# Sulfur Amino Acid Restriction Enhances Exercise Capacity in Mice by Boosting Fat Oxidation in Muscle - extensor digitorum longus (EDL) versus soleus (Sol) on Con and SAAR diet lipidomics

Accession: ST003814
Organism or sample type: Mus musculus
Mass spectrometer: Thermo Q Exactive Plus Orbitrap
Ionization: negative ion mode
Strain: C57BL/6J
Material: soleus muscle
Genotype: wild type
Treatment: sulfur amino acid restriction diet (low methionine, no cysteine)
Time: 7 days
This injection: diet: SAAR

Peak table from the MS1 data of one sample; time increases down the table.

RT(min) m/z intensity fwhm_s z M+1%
15.04 695.505 6.7e5 10 1 53
15.04 806.591 4.4e5 8 1 51
15.04 833.611 4.3e5 8 - -
15.04 775.616 4.0e5 21 1 63
15.04 642.569 3.7e5 8 1 34
15.04 777.697 2.0e5 25 1 61
15.04 969.610 1.8e5 8 - -
15.04 824.540 1.8e5 11 - -
15.04 766.861 1.7e5 10 - -
15.04 915.598 1.6e5 14 - -
15.04 758.948 1.5e5 8 - -
15.06 571.497 1.2e6 11 1 33
15.06 848.541 4.3e5 15 1 56
15.06 603.572 4.1e5 12 1 40
15.06 535.520 4.0e5 10 1 34
15.06 725.669 3.7e5 50 - -
15.06 730.539 3.5e5 12 1 52
15.06 721.503 2.1e5 10 - -
15.06 751.577 2.1e5 15 1 63
15.06 712.530 2.0e5 10 - -
15.06 709.431 1.8e5 11 - -
15.06 529.426 1.8e5 8 - -
15.06 719.657 1.7e5 10 - -
15.06 951.713 1.6e5 10 - -
15.08 671.490 5.7e5 8 1 53
15.08 831.637 4.0e5 11 1 32
15.08 613.516 3.8e5 8 1 36
15.08 586.497 2.5e5 7 1 49
15.08 697.589 1.8e5 15 - -
15.08 613.427 1.4e5 6 - -
15.11 623.490 1.2e6 14 1 46
15.11 703.661 9.1e5 14 1 48
15.11 835.299 5.0e5 10 1 38
15.11 808.277 3.7e5 11 1 40
15.11 952.627 1.9e5 11 - -
15.11 770.617 1.9e5 10 1 59
15.11 751.691 1.9e5 35 - -
15.11 818.306 1.8e5 14 - -
15.11 541.520 1.8e5 26 - -
15.11 825.545 1.4e5 8 - -
15.13 673.505 5.8e5 17 - -
15.13 902.610 2.2e5 10 - -
15.13 988.626 2.2e5 8 - -
15.13 882.579 1.6e5 6 - -
15.15 493.250 7.7e5 10 1 45
15.15 852.611 4.5e5 19 1 41
15.15 563.766 4.2e5 8 1 46
15.15 562.906 2.7e5 8 - -
15.15 786.546 2.1e5 14 - -
15.15 880.605 1.7e5 6 1 68
15.18 882.622 1.0e6 11 1 60
15.18 599.318 1.0e6 10 1 54
15.18 493.266 6.8e5 10 1 32
15.18 976.625 5.5e5 11 1 70
15.18 626.338 5.0e5 10 1 58
15.18 828.613 3.6e5 12 1 51
15.18 782.531 2.9e5 11 1 48
15.18 871.581 2.8e5 7 1 76
15.18 631.604 2.5e5 17 1 64
15.18 897.596 2.4e5 10 1 69
15.18 649.649 2.1e5 11 - -
15.18 645.346 2.0e5 8 - -
15.18 556.539 1.8e5 36 - -
15.20 699.620 5.5e5 14 - -
15.20 780.513 4.8e5 7 1 58
15.20 772.586 4.0e5 8 1 51
15.20 291.160 2.3e5 8 - -
15.20 467.410 1.7e5 21 - -
15.20 677.333 1.6e5 7 - -
15.20 835.739 1.5e5 43 - -
15.22 683.195 7.5e5 10 1 44
15.22 819.660 4.5e5 8 1 61
15.22 832.607 4.3e5 11 - -
15.22 627.132 3.8e5 10 - -
15.22 509.457 3.6e5 35 1 32
15.22 449.436 2.7e5 26 - -
15.22 629.130 2.5e5 8 - -
15.22 617.457 2.0e5 11 - -
15.22 850.557 2.0e5 10 - -
15.22 577.448 1.8e5 17 - -
15.22 669.598 1.7e5 8 - -
15.22 247.170 1.5e5 7 - -
15.22 529.390 1.5e5 8 - -
15.25 822.578 1.2e6 10 1 52
15.25 830.632 6.6e5 19 - -
15.25 605.588 4.4e5 14 1 41
15.25 854.626 4.4e5 18 1 40
15.25 849.596 4.2e5 10 1 68
15.25 842.567 1.8e5 8 - -
15.25 523.509 1.5e5 35 - -
15.27 697.506 1.3e6 11 1 51
15.27 813.596 6.2e5 30 1 53
15.27 677.646 4.6e5 10 1 47
15.27 814.640 4.5e5 10 1 51
15.27 761.702 3.0e5 25 - -
15.27 863.687 3.0e5 11 1 56
15.27 951.677 2.3e5 10 1 56
15.27 754.567 2.1e5 8 - -
15.27 795.632 2.1e5 7 - -
15.27 615.417 1.9e5 8 - -
15.27 677.610 1.8e5 26 - -
15.27 717.676 1.6e5 18 - -
15.27 299.202 1.5e5 35 - -
15.29 886.557 4.6e5 11 1 51
15.29 797.603 2.9e5 30 1 72
15.29 683.595 2.3e5 12 - -
15.29 620.607 1.8e5 19 - -
15.29 725.640 1.8e5 24 - -
15.31 724.666 1.3e6 53 - -
15.31 437.436 9.3e5 37 1 31
15.31 775.215 4.8e5 11 - -
15.31 605.457 3.1e5 14 1 48
15.31 834.604 1.6e5 8 - -
15.31 757.648 1.5e5 12 - -
15.31 460.330 1.4e5 36 - -
15.34 756.556 1.0e6 12 1 48
15.34 771.662 7.8e5 51 1 58
15.34 837.541 5.2e5 12 1 60
15.34 733.708 5.1e5 11 1 48
15.34 555.536 4.7e5 40 - -
15.34 695.632 3.6e5 40 1 50
15.34 874.471 2.2e5 8 - -
15.34 625.460 2.1e5 8 - -
15.34 788.661 2.1e5 36 - -
15.34 760.296 1.8e5 25 - -
15.34 664.309 1.8e5 8 - -
15.34 833.760 1.6e5 25 1 53
15.34 817.617 1.6e5 7 - -
15.36 762.634 8.7e5 30 - -
15.36 874.558 8.5e5 15 1 50
15.36 977.729 7.2e5 14 1 66
15.36 773.859 6.7e5 12 1 53
15.36 745.609 5.7e5 17 - -
15.36 220.147 5.2e5 12 - -
15.36 746.640 3.2e5 46 - -
15.36 791.845 2.7e5 12 1 49
15.36 815.561 2.0e5 26 - -
15.36 393.374 1.9e5 22 - -
15.38 771.521 1.4e6 8 1 61
15.38 843.593 1.2e6 42 - -
15.38 889.702 8.0e5 12 1 54
15.38 679.636 7.7e5 12 1 53
15.38 757.612 4.1e5 35 1 47
15.38 791.712 3.4e5 15 - -
15.38 608.453 2.8e5 10 - -
15.38 980.702 2.3e5 10 - -
15.38 507.478 2.3e5 26 1 44
15.38 758.962 2.3e5 18 - -
15.38 682.610 2.1e5 18 - -
15.38 855.551 2.1e5 10 - -
15.38 629.572 1.9e5 21 - -
15.38 688.529 1.7e5 11 - -
15.38 505.405 1.6e5 33 - -
15.38 634.543 1.4e5 6 - -
15.41 749.560 7.4e5 29 - -
15.41 647.635 5.8e5 10 1 46
15.41 845.598 3.0e5 22 - -
15.41 882.668 2.8e5 11 1 56
15.43 677.435 1.1e6 10 1 48
15.43 884.638 2.6e5 13 1 84
15.43 831.555 2.4e5 22 - -
15.43 667.597 2.4e5 19 - -
15.43 857.593 1.6e5 43 - -
15.43 881.646 1.5e5 14 - -
15.45 840.621 6.1e5 42 - -
15.45 747.520 5.4e5 11 1 61
15.45 826.557 5.3e5 13 1 50
15.45 832.548 5.2e5 12 1 54
15.45 808.546 2.5e5 14 1 55
15.45 282.280 2.3e5 8 - -
15.45 223.028 1.8e5 26 - -
15.48 729.561 4.4e5 12 1 26
15.48 763.717 4.1e5 18 1 65
15.48 609.558 3.6e5 7 - -
15.48 848.593 2.3e5 13 - -
15.48 654.569 2.0e5 8 - -
15.50 529.426 1.0e6 10 1 45
15.50 678.530 9.9e5 10 1 44
15.50 876.713 1.9e5 11 - -
15.50 986.769 1.8e5 10 - -
15.50 650.553 1.4e5 6 - -
15.52 714.545 1.3e6 14 1 41
15.52 932.317 1.1e6 10 1 31
15.52 610.541 7.7e5 10 1 36
15.52 909.641 3.6e5 11 - -
15.52 954.642 2.9e5 13 1 58
15.52 820.777 2.4e5 8 - -
15.52 653.527 2.2e5 10 - -
15.52 624.047 2.1e5 7 - -
15.52 647.575 2.0e5 11 - -
15.52 521.494 1.9e5 32 - -
15.52 625.438 1.7e5 8 - -
15.55 599.489 3.7e5 11 - -
15.55 731.693 2.9e5 25 - -
15.55 799.566 2.5e5 7 - -
15.55 777.248 1.6e5 8 - -
15.55 523.473 1.6e5 28 - -
15.57 517.405 1.0e6 12 1 40
15.57 627.304 8.3e5 7 1 52
15.57 699.521 7.5e5 8 - -
15.57 567.282 6.4e5 8 1 47
15.57 876.574 6.3e5 14 1 48
15.59 806.628 1.2e6 12 1 53
15.59 773.534 3.8e5 12 - -
15.59 719.531 3.0e5 10 - -
15.59 946.656 1.8e5 13 - -
15.62 748.387 5.0e5 10 1 36
15.62 939.679 2.1e5 11 - -
15.64 922.651 1.3e6 17 1 54
15.64 869.645 9.4e5 7 - -
15.64 672.487 8.4e5 8 1 35
15.64 744.591 5.2e5 15 - -
15.64 725.560 5.2e5 19 - -
15.64 722.504 5.1e5 10 - -
15.64 404.105 5.0e5 6 - -
15.64 309.102 5.0e5 12 - -
15.64 695.484 4.8e5 6 1 62
15.64 263.950 4.7e5 10 - -
15.64 257.819 4.4e5 6 - -
15.64 872.546 3.4e5 10 1 59
15.64 490.302 3.0e5 10 - -
15.64 698.605 3.0e5 17 - -
15.64 698.550 2.9e5 7 - -
15.64 997.763 2.6e5 15 - -
15.64 761.591 2.4e5 6 - -
15.64 794.688 2.4e5 8 - -
15.64 839.560 2.3e5 11 - -
15.64 866.590 1.9e5 21 - -
15.64 686.569 1.8e5 47 - -
15.66 866.673 1.3e6 11 1 51
15.66 764.561 1.1e6 11 1 47
15.66 691.556 1.1e6 14 1 44
15.66 377.086 1.1e6 6 - -
15.66 836.638 1.1e6 7 1 44
15.66 411.158 1.0e6 7 - -
15.66 678.497 1.0e6 8 1 41
15.66 900.573 8.2e5 8 1 66
15.66 645.469 8.0e5 7 1 45
15.66 834.528 6.5e5 10 1 68
15.66 675.560 6.5e5 8 1 60
15.66 774.637 6.2e5 14 - -
15.66 309.174 6.1e5 8 - -
15.66 804.615 5.3e5 17 1 47
15.66 255.822 5.0e5 6 - -
15.66 732.557 4.9e5 6 - -
15.66 740.560 4.9e5 10 1 34
15.66 481.426 4.7e5 11 - -
15.66 852.574 4.4e5 7 - -
15.66 899.657 4.2e5 19 - -
15.66 782.569 4.2e5 8 1 56
15.66 830.629 4.2e5 8 - -
15.66 733.564 4.1e5 10 1 43
15.66 699.476 4.0e5 6 - -
15.66 979.700 3.8e5 7 1 73
15.66 379.083 3.8e5 6 - -
15.66 201.802 3.7e5 8 - -
15.66 257.140 3.5e5 11 - -
15.66 463.285 3.2e5 10 - -
15.66 413.155 3.1e5 6 - -
15.66 981.711 3.1e5 11 - -
15.66 279.164 3.0e5 8 - -
15.66 995.787 2.8e5 10 - -
15.66 728.533 2.6e5 8 - -
15.66 696.614 2.5e5 8 - -
15.66 747.720 2.5e5 19 - -
15.66 957.703 2.5e5 6 - -
15.66 219.845 2.4e5 6 - -
15.66 273.098 2.3e5 11 - -
15.66 702.616 2.1e5 12 - -
15.66 671.586 2.1e5 15 - -
15.66 567.421 2.1e5 21 - -
15.66 677.646 2.1e5 14 - -
15.66 329.161 2.1e5 15 - -
15.66 669.598 2.0e5 8 - -
15.66 317.161 2.0e5 17 - -
15.66 763.271 1.9e5 18 - -
15.66 343.213 1.7e5 8 - -
15.66 301.202 1.7e5 8 - -
15.66 417.213 1.7e5 7 - -
15.66 777.732 1.7e5 28 - -
15.66 283.119 1.5e5 15 - -
15.69 615.443 1.0e6 8 1 38
15.69 499.308 1.0e6 8 1 32
15.69 341.109 8.7e5 10 - -
15.69 832.642 8.3e5 11 1 50
15.69 669.514 8.0e5 7 1 38
15.69 746.516 7.7e5 10 - -
15.69 220.147 5.6e5 10 - -
15.69 285.207 5.3e5 10 - -
15.69 491.484 5.3e5 12 1 33
15.69 337.236 5.3e5 11 - -
15.69 452.094 5.3e5 7 - -
15.69 249.150 5.1e5 11 - -
15.69 749.704 4.8e5 8 1 47
15.69 571.498 4.7e5 12 - -
15.69 353.201 4.7e5 8 - -
15.69 465.307 4.6e5 10 - -
15.69 365.268 4.4e5 7 - -
15.69 473.283 4.2e5 42 - -
15.69 245.103 4.2e5 12 - -
15.69 877.704 3.9e5 8 1 67
15.69 243.160 3.8e5 11 - -
15.69 628.482 3.6e5 8 - -
15.69 982.721 3.5e5 10 1 76
15.69 454.091 3.3e5 6 - -
15.69 229.145 3.3e5 12 - -
15.69 315.182 3.0e5 10 - -
15.69 241.108 2.9e5 10 - -
15.69 717.572 2.9e5 14 - -
15.69 828.655 2.9e5 6 - -
15.69 397.226 2.8e5 8 - -
15.69 979.746 2.6e5 17 - -
15.69 281.176 2.6e5 11 - -
15.69 271.119 2.6e5 10 - -
15.69 870.564 2.6e5 10 - -
15.69 231.087 2.6e5 12 - -
15.69 202.903 2.5e5 8 - -
15.69 201.077 2.5e5 8 - -
15.69 463.251 2.4e5 10 - -
15.69 243.088 2.2e5 8 - -
15.69 201.904 2.1e5 8 - -
15.69 287.150 2.0e5 6 - -
15.69 301.130 1.9e5 12 - -
15.69 241.145 1.8e5 11 - -
15.69 271.228 1.8e5 21 - -
15.69 791.749 1.6e5 17 - -
15.69 255.088 1.6e5 11 - -
15.71 831.663 1.1e6 7 - -
15.71 745.609 9.3e5 11 - -
15.71 242.176 8.8e5 10 - -
15.71 862.647 7.7e5 19 1 66
15.71 650.573 6.3e5 10 1 27
15.71 653.549 5.5e5 8 1 41
15.71 215.093 4.9e5 11 - -
15.71 201.113 4.7e5 10 - -
15.71 333.156 4.6e5 10 - -
15.71 886.700 4.0e5 7 - -
15.71 273.135 3.8e5 12 - -
15.71 729.618 3.7e5 11 - -
15.71 215.129 3.6e5 10 - -
15.71 661.651 3.6e5 10 - -
15.71 955.845 3.6e5 8 1 70
15.71 243.124 3.5e5 10 - -
15.71 626.530 3.4e5 6 - -
15.71 227.093 3.3e5 10 - -
15.71 463.377 3.3e5 8 - -
15.71 693.678 3.2e5 6 - -
15.71 789.735 3.2e5 12 - -
15.71 259.119 3.0e5 11 - -
15.71 229.108 3.0e5 10 - -
15.71 903.633 3.0e5 7 - -
15.71 677.680 2.9e5 10 - -
15.71 299.187 2.9e5 12 - -
15.71 983.876 2.7e5 7 - -
15.71 313.239 2.6e5 10 - -
15.71 287.114 2.6e5 11 - -
15.71 973.810 2.5e5 7 - -
15.71 257.103 2.4e5 11 - -
15.71 231.124 2.4e5 7 - -
15.71 910.651 2.4e5 11 - -
15.71 217.108 2.3e5 12 - -
15.71 315.145 2.2e5 14 - -
15.71 805.729 2.2e5 12 - -
15.71 283.192 2.1e5 10 - -
15.71 551.541 2.1e5 18 - -
15.71 259.155 2.0e5 10 - -
15.71 257.176 1.9e5 10 - -
15.71 211.098 1.9e5 11 - -
15.71 271.155 1.8e5 8 - -
15.71 285.134 1.8e5 8 - -
15.71 359.172 1.8e5 10 - -
15.71 373.187 1.7e5 18 - -
15.71 227.129 1.6e5 15 - -
15.71 579.536 1.6e5 22 - -
15.71 331.177 1.6e5 10 - -
15.71 565.521 1.6e5 7 - -
15.73 473.400 1.4e6 7 1 31
15.73 771.632 9.2e5 8 1 59
15.73 629.549 7.8e5 6 1 37
15.73 758.571 6.5e5 11 - -
15.73 691.662 3.7e5 22 1 49
15.73 294.179 3.0e5 15 - -
15.73 728.643 2.9e5 25 - -
15.73 513.324 2.7e5 7 - -
15.73 766.614 2.0e5 24 - -
15.73 327.218 1.7e5 12 - -
15.75 626.573 1.3e6 10 1 37
15.75 602.529 6.3e5 14 1 42
15.75 641.548 5.2e5 15 - -
15.75 614.529 5.2e5 6 - -
15.75 790.631 4.1e5 49 1 47
15.75 664.966 2.6e5 22 1 56
15.75 930.650 2.4e5 17 - -
15.75 670.601 1.9e5 17 - -
15.75 673.576 1.8e5 10 - -
15.78 728.595 3.5e5 8 - -
15.78 803.750 2.5e5 35 - -
15.78 646.557 1.6e5 6 - -
15.78 761.940 1.5e5 18 - -
15.78 659.551 1.5e5 32 - -
